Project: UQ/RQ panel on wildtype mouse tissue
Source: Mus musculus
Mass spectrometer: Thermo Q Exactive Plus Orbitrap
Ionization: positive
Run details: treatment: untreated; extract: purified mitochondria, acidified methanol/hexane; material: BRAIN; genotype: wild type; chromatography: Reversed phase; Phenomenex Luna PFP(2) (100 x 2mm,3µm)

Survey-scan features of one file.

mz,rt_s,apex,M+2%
732.564,13,2.4e5,-
768.667,25,1.9e5,-
833.252,25,1.4e5,-
828.296,25,3.0e5,11
684.258,25,1.5e6,-
671.200,25,8.1e5,11
698.272,25,5.8e5,-
689.211,25,5.6e5,15
666.245,25,1.7e6,9
703.228,25,7.0e5,9
812.544,26,4.8e5,-
707.221,26,2.9e5,-
720.556,26,2.5e5,-
723.198,26,2.3e5,-
739.158,26,3.3e5,19
709.198,27,2.7e5,-
864.320,27,2.8e5,-
650.197,27,2.2e5,-
704.216,27,2.2e5,-
846.307,27,3.6e5,-
847.312,27,1.4e5,-
702.267,27,1.7e6,-
649.196,27,6.8e5,-
681.221,27,3.6e5,-
878.335,27,1.8e5,-
712.197,27,1.9e5,-
704.229,28,1.5e5,-
924.741,28,1.4e5,-
748.625,28,1.4e5,-
733.550,29,3.4e5,-
644.241,29,2.5e5,-
706.536,29,1.8e5,-
858.735,29,1.6e5,-
872.708,29,1.4e5,-
815.698,29,4.6e6,16
788.615,29,3.4e6,-
786.600,29,3.0e6,-
813.689,29,2.2e6,-
731.605,29,2.2e6,-
900.740,29,2.1e6,18
806.569,29,2.0e6,-
782.569,29,1.8e6,27
762.603,29,1.6e6,11
808.583,29,1.5e6,-
760.582,29,1.4e6,-
787.593,29,1.3e6,-
814.678,29,1.2e6,-
810.597,29,1.0e6,-
746.587,29,9.6e5,-
758.569,29,9.6e5,-
812.632,29,8.7e5,-
820.619,29,7.4e5,21
720.577,29,5.4e5,-
874.728,29,4.7e5,16
801.687,29,4.7e5,-
838.643,29,2.6e5,-
898.726,29,2.0e5,-
772.578,29,2.0e5,-
749.512,29,1.9e5,-
884.748,29,1.7e5,70
768.554,29,2.7e7,13
776.559,29,1.5e7,14
718.538,29,3.4e6,-
744.554,29,2.3e6,-
734.568,29,2.0e6,10
752.559,29,1.1e6,18
732.596,29,8.8e5,-
798.537,29,8.6e5,15
716.283,29,7.7e5,8
834.599,29,6.7e5,-
832.583,29,6.4e5,-
926.755,29,6.4e5,18
730.574,29,5.0e5,-
635.539,29,3.5e5,13
733.569,29,3.5e5,-
748.530,29,2.8e5,-
658.255,29,2.6e5,-
740.523,29,2.4e5,-
721.593,29,2.3e5,-
756.583,29,2.2e5,-
768.846,29,2.0e5,-
818.577,29,1.9e5,-
768.260,29,1.7e5,-
768.321,29,1.5e5,-
792.248,29,1.4e5,-
950.758,29,1.4e5,96
839.636,29,1.4e5,-
790.523,29,1.6e6,-
814.534,29,1.3e6,14
695.236,29,2.8e5,-
774.530,29,2.7e5,-
735.254,29,3.7e5,-
721.243,29,2.0e5,-
604.536,29,1.4e5,-
663.211,29,6.6e5,8
600.229,29,2.6e5,20
711.210,29,1.7e5,-
729.220,29,1.4e5,-
836.531,30,4.3e5,-
779.274,30,2.5e5,-
617.220,30,4.1e6,10
603.204,30,1.8e6,14
677.204,30,5.0e5,-
765.258,30,2.1e5,-
657.235,30,1.8e5,-
747.250,30,1.8e5,21
823.293,30,1.7e5,38
693.176,30,1.3e6,-
661.238,30,1.0e6,-
801.308,30,4.8e5,19
720.300,30,1.8e5,-
899.335,30,6.2e5,28
841.299,30,2.1e5,-
639.257,30,6.0e6,15
737.285,31,9.8e6,-
877.354,31,1.9e6,23
740.283,31,6.0e5,-
843.281,31,3.2e5,-
991.347,31,1.8e5,-
956.635,31,5.7e5,-
853.328,31,3.6e5,-
915.384,31,2.9e5,-
715.303,31,2.4e7,20
953.401,31,8.9e6,29
953.902,31,1.3e6,15
834.354,31,1.0e6,-
964.389,31,3.8e5,-
742.267,31,3.0e5,-
845.347,31,2.8e5,-
886.358,31,2.7e5,-
727.286,31,2.5e5,-
608.237,31,2.1e5,-
715.563,31,1.9e5,-
972.373,31,1.8e5,-
607.245,31,1.8e5,-
715.511,31,1.6e5,-
737.785,31,1.4e5,-
975.382,31,4.7e6,30
769.224,31,2.1e6,39
739.282,31,2.1e6,-
734.276,31,1.1e6,-
615.228,31,8.5e5,-
623.214,31,5.0e5,-
982.653,31,4.3e5,-
814.692,31,2.7e5,-
726.290,31,1.8e5,-
715.040,31,1.7e5,-
856.334,31,1.5e5,-
753.252,31,1.0e6,-
957.640,31,3.1e5,-
984.670,31,1.5e5,-
990.662,31,1.7e5,-
759.267,31,1.5e5,-
755.249,31,2.4e5,-
814.678,32,2.5e5,-
812.545,32,4.3e5,-
617.220,32,1.6e6,-
619.230,32,1.6e5,-
603.204,33,9.0e5,-
684.290,33,7.7e5,11
846.337,33,1.8e5,11
608.240,33,3.0e6,7
770.294,33,5.5e5,10
630.222,33,4.8e5,-
706.269,33,1.8e5,-
812.532,37,5.9e5,-
792.553,38,6.3e6,-
718.538,38,1.6e6,-
795.568,38,2.7e5,-
768.663,38,1.6e5,13
793.556,39,3.1e6,-
720.551,40,2.1e5,-
897.632,40,1.6e5,-
889.625,41,4.7e5,17
913.620,41,2.2e5,21
747.582,41,1.5e5,-
671.323,42,2.5e5,8
701.286,42,2.4e5,27
685.314,42,2.1e5,9
788.624,42,1.0e6,-
782.571,42,5.7e5,-
808.586,42,4.9e5,-
809.419,42,2.2e5,16
616.185,42,1.5e5,29
647.367,42,1.0e6,8
786.600,42,9.6e5,-
806.572,42,6.0e5,-
623.367,42,3.7e5,7
610.253,42,1.5e5,-
759.578,43,1.5e5,-
761.587,43,2.2e5,-
834.614,43,1.8e5,-
810.603,43,3.2e5,-
732.596,43,3.2e5,-
832.592,43,1.8e5,-
720.576,44,2.1e5,-
909.544,44,2.9e5,-
911.561,44,1.5e5,-
979.578,44,4.2e5,-
798.538,45,5.2e5,-
